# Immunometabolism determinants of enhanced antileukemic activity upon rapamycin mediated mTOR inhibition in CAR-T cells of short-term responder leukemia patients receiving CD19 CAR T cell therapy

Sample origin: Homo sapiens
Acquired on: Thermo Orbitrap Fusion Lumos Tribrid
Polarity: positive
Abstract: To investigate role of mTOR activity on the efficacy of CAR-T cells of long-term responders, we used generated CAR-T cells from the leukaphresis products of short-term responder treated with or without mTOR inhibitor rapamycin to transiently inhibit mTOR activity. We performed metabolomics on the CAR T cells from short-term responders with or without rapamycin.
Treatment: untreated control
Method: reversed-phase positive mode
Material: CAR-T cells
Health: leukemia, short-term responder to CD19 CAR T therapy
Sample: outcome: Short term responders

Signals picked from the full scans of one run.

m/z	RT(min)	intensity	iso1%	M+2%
279.1585	15.95	7.6e5	-	-
194.1539	15.95	6.4e5	-	-
337.2031	15.95	6.1e5	-	-
470.3839	15.95	5.1e5	-	-
705.1940	15.96	2.2e6	61	-
151.0866	15.96	1.2e6	-	-
222.1490	15.96	1.2e6	-	-
304.2121	15.96	1.1e6	-	-
475.3764	15.96	7.8e5	-	-
302.1600	15.96	7.4e5	-	-
439.2708	15.96	6.8e5	-	-
438.3793	15.96	4.4e5	-	-
124.0756	15.97	1.5e6	-	-
177.1275	15.97	1.5e6	-	-
125.0960	15.97	1.2e6	-	-
366.2486	15.97	1.1e6	-	-
372.2379	15.97	9.8e5	-	-
453.3947	15.97	9.7e5	-	-
482.2960	15.97	9.4e5	-	-
498.4521	15.97	9.3e5	-	-
258.1700	15.97	8.8e5	-	-
314.1964	15.97	8.7e5	-	-
467.3015	15.97	7.7e5	-	-
496.3119	15.97	7.7e5	-	-
435.3835	15.97	7.3e5	-	-
383.2433	15.97	6.8e5	-	-
289.1649	15.97	6.5e5	-	-
456.2806	15.97	5.8e5	-	-
598.5044	15.97	5.8e5	-	-
287.1485	15.97	5.4e5	-	-
200.2374	15.97	5.1e5	-	-
138.0994	15.97	4.9e5	-	-
432.2593	15.98	1.5e6	-	-
448.2907	15.98	1.4e6	-	-
434.2750	15.98	1.3e6	-	-
416.2646	15.98	1.2e6	-	-
426.2701	15.98	1.1e6	-	-
402.2852	15.98	7.1e5	-	-
474.2697	15.98	6.9e5	-	-
371.1680	15.98	6.7e5	-	-
395.1679	15.98	6.1e5	-	-
113.0167	15.98	5.8e5	-	-
488.3219	15.98	5.3e5	-	-
436.2909	15.98	5.1e5	-	-
368.2280	15.98	4.6e5	-	-
408.2594	15.99	2.2e6	42	-
436.2542	15.99	2.0e6	-	-
438.2699	15.99	1.8e6	-	-
422.2751	15.99	1.7e6	-	-
207.1379	15.99	7.8e5	-	-
319.1946	15.99	7.2e5	-	-
512.3065	15.99	6.7e5	-	-
279.2319	15.99	6.7e5	-	-
359.1683	15.99	6.1e5	-	-
379.1731	15.99	6.0e5	-	-
444.2596	15.99	6.0e5	-	-
488.2860	15.99	5.6e5	-	-
575.3041	15.99	5.5e5	-	-
515.2461	15.99	5.5e5	-	-
485.2362	15.99	5.2e5	-	-
153.0546	15.99	5.1e5	-	-
308.2071	15.99	4.7e5	-	-
334.2225	16.00	2.2e6	-	-
374.2537	16.00	1.5e6	-	-
418.2438	16.00	1.4e6	-	-
388.2695	16.00	1.3e6	-	-
217.1047	16.00	1.0e6	-	-
852.2309	16.00	9.7e5	-	-
399.2375	16.00	7.3e5	-	-
458.2751	16.00	7.1e5	-	-
416.2282	16.00	6.7e5	-	-
413.1785	16.00	6.5e5	-	-
508.3116	16.00	6.4e5	-	-
365.1569	16.00	6.0e5	-	-
477.2305	16.00	6.0e5	-	-
449.3989	16.00	5.5e5	-	-
523.2896	16.00	5.4e5	-	-
439.1944	16.00	4.9e5	-	-
387.2372	16.00	4.7e5	-	-
165.1134	16.01	1.2e6	-	-
353.2338	16.02	9.6e5	-	-
235.1695	16.02	7.0e5	-	-
490.3012	16.03	7.8e5	-	-
374.2902	16.03	6.2e5	-	-
197.1536	16.03	6.0e5	-	-
372.2017	16.03	5.3e5	-	-
122.1007	16.04	1.3e6	-	-
446.2751	16.04	1.2e6	-	-
654.3323	16.04	1.2e6	-	-
637.3063	16.04	8.0e5	-	-
384.3472	16.04	6.2e5	-	-
411.2758	16.04	4.7e5	-	-
455.3346	16.05	2.1e6	-	-
415.3422	16.05	1.9e6	-	-
450.3792	16.05	1.1e6	-	-
437.2553	16.05	8.0e5	-	-
338.3418	16.05	5.9e5	-	-
393.2299	16.05	5.7e5	-	-
306.1914	16.06	2.2e6	-	-
473.2813	16.06	1.6e6	-	-
358.2225	16.06	1.3e6	-	-
328.2119	16.06	7.4e5	-	-
339.2165	16.06	7.0e5	-	-
203.2198	16.06	5.3e5	-	-
359.2063	16.06	4.7e5	-	-
479.4096	16.06	4.7e5	-	-
745.5584	16.06	4.7e5	-	-
489.2305	16.06	4.5e5	-	-
510.4882	16.07	7.8e5	-	-
794.5691	16.07	5.2e5	-	-
393.3728	16.07	4.6e5	-	-
522.2910	16.07	4.0e5	-	-
181.1224	16.08	1.3e6	-	-
542.4780	16.08	9.1e5	-	-
463.4146	16.08	9.0e5	-	-
257.1383	16.08	8.6e5	-	-
610.1843	16.08	8.3e5	-	-
307.1524	16.08	7.9e5	-	-
327.2167	16.08	6.4e5	-	-
272.1858	16.08	6.4e5	-	-
311.2220	16.08	6.3e5	-	-
598.5053	16.08	6.3e5	-	-
271.1903	16.08	6.0e5	-	-
524.3068	16.08	5.9e5	-	-
166.0862	16.08	5.6e5	-	-
262.1802	16.08	5.2e5	-	-
225.1487	16.08	5.2e5	-	-
360.2382	16.09	2.0e6	-	-
432.2958	16.09	1.1e6	-	-
320.1705	16.09	8.8e5	-	-
355.2112	16.09	6.9e5	-	-
607.3903	16.09	5.8e5	-	-
386.2903	16.09	5.6e5	-	-
293.2113	16.09	5.5e5	-	-
611.1850	16.09	5.5e5	-	-
342.2275	16.09	5.2e5	-	-
436.2912	16.09	4.8e5	-	-
342.1907	16.09	4.6e5	-	-
514.4466	16.10	7.5e5	-	-
363.2198	16.10	5.7e5	-	-
221.1173	16.10	5.1e5	-	-
409.1836	16.11	1.3e6	-	-
152.1070	16.11	9.0e5	-	-
421.3680	16.12	1.3e6	-	-
471.1052	16.12	1.1e6	-	-
362.2538	16.12	8.2e5	-	-
221.1538	16.12	6.6e5	-	-
299.1856	16.12	6.2e5	-	-
473.1027	16.12	6.2e5	-	-
369.1520	16.12	5.0e5	-	-
136.1120	16.13	1.7e6	-	-
455.2648	16.13	5.8e5	-	-
243.1227	16.13	5.5e5	-	-
550.3226	16.13	5.4e5	-	-
407.2426	16.13	5.1e5	-	-
426.3945	16.14	2.2e6	37	-
374.2173	16.14	1.5e6	-	-
330.2276	16.14	1.5e6	-	-
255.1591	16.14	1.4e6	-	-
382.2436	16.14	1.2e6	-	-
681.4845	16.14	8.3e5	-	-
337.2739	16.14	7.6e5	-	-
149.1325	16.14	6.4e5	-	-
519.5135	16.14	6.0e5	-	-
467.2252	16.14	5.6e5	-	-
313.2373	16.14	4.7e5	-	-
127.0753	16.15	7.7e5	-	-
372.2743	16.15	6.3e5	-	-
151.1481	16.15	5.5e5	-	-
250.1439	16.15	4.5e5	-	-
445.3657	16.16	9.0e5	-	-
123.0934	16.16	5.9e5	-	-
594.5815	16.16	5.0e5	-	-
154.0863	16.16	4.4e5	-	-
468.4411	16.16	1.8e6	33	-
192.1019	16.16	6.5e5	-	-
1224.3364	16.16	5.6e5	-	-
279.1955	16.16	4.2e5	-	-
440.4100	16.17	1.9e6	-	-
405.3730	16.17	1.5e6	-	-
113.0596	16.17	1.3e6	-	-
437.4355	16.17	1.2e6	-	-
344.2067	16.17	1.0e6	-	-
366.2122	16.17	7.1e5	-	-
138.0994	16.17	5.3e5	-	-
151.1117	16.18	1.2e6	-	-
393.2664	16.18	5.8e5	-	-
170.1174	16.18	4.4e5	-	-
468.2808	16.18	4.4e5	-	-
167.1066	16.19	1.4e6	-	-
122.1014	16.19	1.2e6	-	-
381.2278	16.19	9.0e5	-	-
421.2615	16.19	6.9e5	-	-
598.5045	16.19	6.3e5	-	-
155.0702	16.19	6.0e5	-	-
322.1862	16.20	1.6e6	-	-
689.4925	16.20	1.5e6	82	-
269.1748	16.20	1.1e6	-	-
179.1431	16.20	5.8e5	-	-
137.0597	16.20	5.5e5	-	-
